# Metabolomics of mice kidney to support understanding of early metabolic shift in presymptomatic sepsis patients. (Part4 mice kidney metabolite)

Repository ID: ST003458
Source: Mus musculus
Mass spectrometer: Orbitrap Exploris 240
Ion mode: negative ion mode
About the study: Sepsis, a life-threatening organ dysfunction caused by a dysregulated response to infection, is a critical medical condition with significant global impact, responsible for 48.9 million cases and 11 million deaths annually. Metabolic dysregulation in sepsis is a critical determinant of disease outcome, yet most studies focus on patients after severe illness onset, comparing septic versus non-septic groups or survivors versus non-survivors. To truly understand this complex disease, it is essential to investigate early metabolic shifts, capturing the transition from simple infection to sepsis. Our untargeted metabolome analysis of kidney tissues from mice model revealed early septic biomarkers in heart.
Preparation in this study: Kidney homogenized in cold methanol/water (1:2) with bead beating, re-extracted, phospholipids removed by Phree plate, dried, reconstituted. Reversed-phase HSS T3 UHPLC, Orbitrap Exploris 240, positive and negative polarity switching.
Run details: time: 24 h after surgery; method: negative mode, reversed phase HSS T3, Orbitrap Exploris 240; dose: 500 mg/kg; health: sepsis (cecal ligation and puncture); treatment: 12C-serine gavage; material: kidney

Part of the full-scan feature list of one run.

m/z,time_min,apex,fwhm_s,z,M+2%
370.995,5.80,7.5e4,3,-,-
269.019,5.80,7.4e4,3,-,-
347.970,5.80,7.1e4,3,-,-
288.156,5.80,6.9e4,3,-,-
403.069,5.80,6.5e4,3,-,-
256.077,5.80,5.9e4,3,-,-
331.006,5.80,5.9e4,3,-,-
355.965,5.80,5.6e4,3,-,-
242.061,5.80,5.6e4,3,-,-
402.979,5.80,5.5e4,3,-,-
407.924,5.80,5.1e4,3,-,-
358.071,5.80,4.9e4,3,-,-
350.172,5.81,5.1e4,3,-,-
350.135,5.81,5.0e4,3,-,-
370.002,5.81,4.9e4,3,-,-
247.112,5.82,4.0e5,3,1,-
348.160,5.82,7.0e4,2,-,-
272.162,5.82,6.9e4,3,-,-
286.177,5.83,2.8e5,3,-,-
247.028,5.83,7.0e4,3,-,-
374.981,5.83,6.7e4,3,-,-
560.775,5.83,5.0e4,3,-,-
358.198,5.84,2.5e5,3,1,-
332.031,5.84,1.5e5,3,-,-
311.974,5.84,1.3e5,3,-,-
207.837,5.84,1.3e5,15,-,-
322.003,5.84,1.3e5,3,-,-
227.104,5.84,1.2e5,3,-,-
297.058,5.84,1.1e5,3,-,-
313.971,5.84,7.2e4,3,-,-
245.114,5.85,2.3e5,3,-,-
366.015,5.85,1.9e5,3,-,-
355.987,5.85,1.2e5,3,-,-
344.183,5.85,1.1e5,3,-,-
512.113,5.85,7.5e4,4,-,-
130.087,5.85,7.2e4,3,-,-
318.149,5.85,7.0e4,3,-,-
473.147,5.85,6.5e4,3,-,-
347.955,5.85,6.4e4,3,-,-
549.235,5.85,6.1e4,3,-,-
327.986,5.87,3.9e5,3,-,-
492.145,5.87,3.6e5,3,-,-
502.173,5.87,2.4e5,3,-,-
301.050,5.87,1.9e5,3,-,-
291.021,5.87,1.6e5,3,-,-
300.041,5.87,1.5e5,3,-,-
326.997,5.87,1.3e5,3,-,-
269.112,5.87,1.1e5,3,-,-
290.013,5.87,1.1e5,3,-,-
185.845,5.87,1.1e5,21,-,-
328.994,5.87,1.0e5,3,-,-
303.050,5.87,9.1e4,3,-,-
414.034,5.87,7.1e4,3,-,-
348.995,5.87,6.8e4,3,-,-
334.023,5.87,6.4e4,3,-,-
344.051,5.87,6.4e4,3,-,-
359.024,5.87,6.2e4,3,-,-
121.029,5.87,6.2e4,3,-,-
369.037,5.87,6.1e4,3,-,-
371.230,5.87,5.7e4,3,-,-
329.984,5.87,5.5e4,3,-,-
202.122,5.87,5.3e4,3,-,-
317.094,5.87,5.3e4,3,-,-
486.179,5.88,9.4e4,2,-,-
233.096,5.88,5.5e4,3,-,-
305.081,5.88,5.4e4,3,-,-
330.052,5.89,4.1e5,3,-,-
345.128,5.89,2.9e5,3,-,-
356.000,5.89,2.7e5,3,-,-
304.130,5.89,2.3e5,3,-,-
357.997,5.89,1.6e5,3,1,-
322.020,5.89,1.6e5,3,-,-
288.156,5.89,1.2e5,3,-,-
500.284,5.89,1.1e5,3,-,-
324.133,5.89,9.7e4,3,-,-
331.060,5.89,9.4e4,3,-,-
261.007,5.89,8.5e4,3,-,-
387.225,5.89,6.9e4,3,-,-
299.122,5.89,6.7e4,3,-,-
402.149,5.89,6.4e4,3,-,-
333.060,5.89,5.3e4,3,-,-
186.077,5.89,5.0e4,4,-,-
520.289,5.90,1.1e5,2,-,-
92.920,5.90,5.5e4,88,-,-
416.165,5.90,5.4e4,4,-,-
277.086,5.90,5.3e4,3,-,-
338.149,5.90,5.1e4,4,-,-
279.084,5.91,9.1e4,3,-,-
459.171,5.91,7.8e4,5,-,-
408.177,5.91,7.5e4,3,-,-
329.183,5.91,5.7e4,3,-,-
391.198,5.91,5.6e4,3,-,-
724.820,5.91,5.3e4,3,-,-
125.873,5.92,4.2e5,20,-,-
217.866,5.92,2.9e5,20,-,-
127.870,5.92,2.6e5,20,-,-
211.918,5.92,1.9e5,20,-,-
229.874,5.92,1.9e5,20,-,-
219.845,5.92,1.5e5,19,-,-
205.840,5.92,1.2e5,15,-,-
221.842,5.92,1.1e5,19,-,-
238.858,5.92,7.8e4,20,-,-
251.114,5.92,6.9e4,3,-,-
677.332,5.92,5.7e4,3,-,-
133.907,5.92,5.6e4,14,-,-
153.900,5.92,5.3e4,34,-,-
564.279,5.92,5.0e4,3,-,-
227.894,5.93,2.4e5,20,-,-
170.871,5.93,1.8e5,21,-,-
762.414,5.93,6.9e4,3,2,-
149.887,5.93,6.7e4,20,-,-
93.035,5.93,5.3e4,3,-,-
343.130,5.94,1.3e5,3,-,-
358.198,5.94,6.9e4,5,-,-
533.346,5.94,6.0e4,3,-,-
354.020,5.96,3.3e5,3,-,-
356.017,5.96,1.9e5,3,1,-
311.107,5.96,1.3e5,3,1,-
355.028,5.96,1.2e5,3,-,-
329.081,5.96,1.1e5,3,-,-
286.177,5.96,8.9e4,3,-,-
558.237,5.96,7.4e4,3,-,-
297.143,5.96,7.3e4,3,-,-
319.052,5.96,6.9e4,3,-,-
328.073,5.96,5.8e4,3,-,-
386.204,5.96,5.6e4,3,-,-
102.949,5.97,2.6e5,3,-,-
248.079,5.97,6.8e4,3,-,-
372.944,5.97,6.3e4,3,-,-
294.084,5.97,6.2e4,3,-,-
359.183,5.97,6.0e4,3,-,-
678.278,5.98,1.0e5,3,-,-
707.840,5.98,8.2e4,3,2,-
422.194,5.98,6.4e4,3,-,-
345.177,5.98,5.2e4,6,-,-
217.072,5.98,5.0e4,3,-,-
865.382,5.98,5.0e4,3,1,-
187.061,5.99,3.9e5,3,1,-
330.203,5.99,3.5e5,3,1,-
350.146,5.99,1.8e5,3,-,-
241.119,5.99,1.6e5,3,-,-
358.047,5.99,1.1e5,3,-,-
373.123,5.99,1.0e5,3,-,-
281.112,5.99,9.6e4,3,-,-
313.049,5.99,8.8e4,3,-,-
348.018,5.99,8.7e4,3,-,-
264.091,5.99,7.4e4,3,-,-
444.196,5.99,6.4e4,4,-,-
383.995,5.99,5.7e4,3,-,-
275.949,6.00,1.5e5,3,-,-
284.994,6.00,8.8e4,3,-,-
143.071,6.00,8.7e4,3,-,-
74.025,6.00,8.6e4,3,-,-
393.191,6.01,5.5e4,3,-,-
227.997,6.02,1.4e5,3,-,-
130.087,6.02,1.3e5,3,-,-
359.107,6.02,1.0e5,3,-,-
151.040,6.02,8.2e4,3,-,-
344.031,6.02,7.7e4,3,-,-
267.096,6.02,7.6e4,3,-,-
345.039,6.02,5.9e4,3,-,-
947.507,6.02,5.1e4,3,1,-
300.193,6.03,2.5e5,3,-,-
414.186,6.03,1.2e5,3,-,-
332.125,6.03,9.6e4,3,-,-
193.062,6.03,8.7e4,3,-,-
371.230,6.05,1.9e5,3,1,-
319.984,6.05,1.2e5,3,-,-
264.957,6.05,8.6e4,3,-,-
254.928,6.05,7.6e4,3,-,-
240.135,6.05,7.3e4,3,-,-
309.955,6.05,6.9e4,4,-,-
315.167,6.05,6.5e4,3,-,-
256.926,6.05,6.1e4,2,-,-
319.097,6.06,1.8e5,3,-,-
408.077,6.06,1.3e5,3,-,-
350.172,6.06,9.6e4,3,-,-
338.149,6.06,9.0e4,3,-,-
373.173,6.06,8.0e4,4,-,-
416.165,6.06,7.8e4,6,-,-
321.985,6.06,7.6e4,2,-,-
274.986,6.06,7.3e4,4,-,-
449.252,6.06,6.4e4,3,-,-
318.167,6.06,5.8e4,3,-,-
584.758,6.07,3.1e5,3,2,-
339.992,6.07,1.3e5,3,-,-
350.021,6.07,1.3e5,3,-,-
407.143,6.07,1.2e5,3,-,-
438.073,6.07,9.5e4,3,-,-
817.434,6.07,8.2e4,3,-,-
428.044,6.07,7.7e4,3,-,-
375.969,6.07,6.7e4,3,-,-
430.231,6.07,6.0e4,2,-,-
171.012,6.08,1.0e5,7,-,-
331.026,6.08,7.1e4,3,-,-
231.087,6.08,6.2e4,6,-,-
473.187,6.08,6.2e4,5,-,-
448.137,6.08,5.5e4,4,-,-
410.149,6.09,1.8e5,3,-,-
334.144,6.09,1.5e5,3,-,-
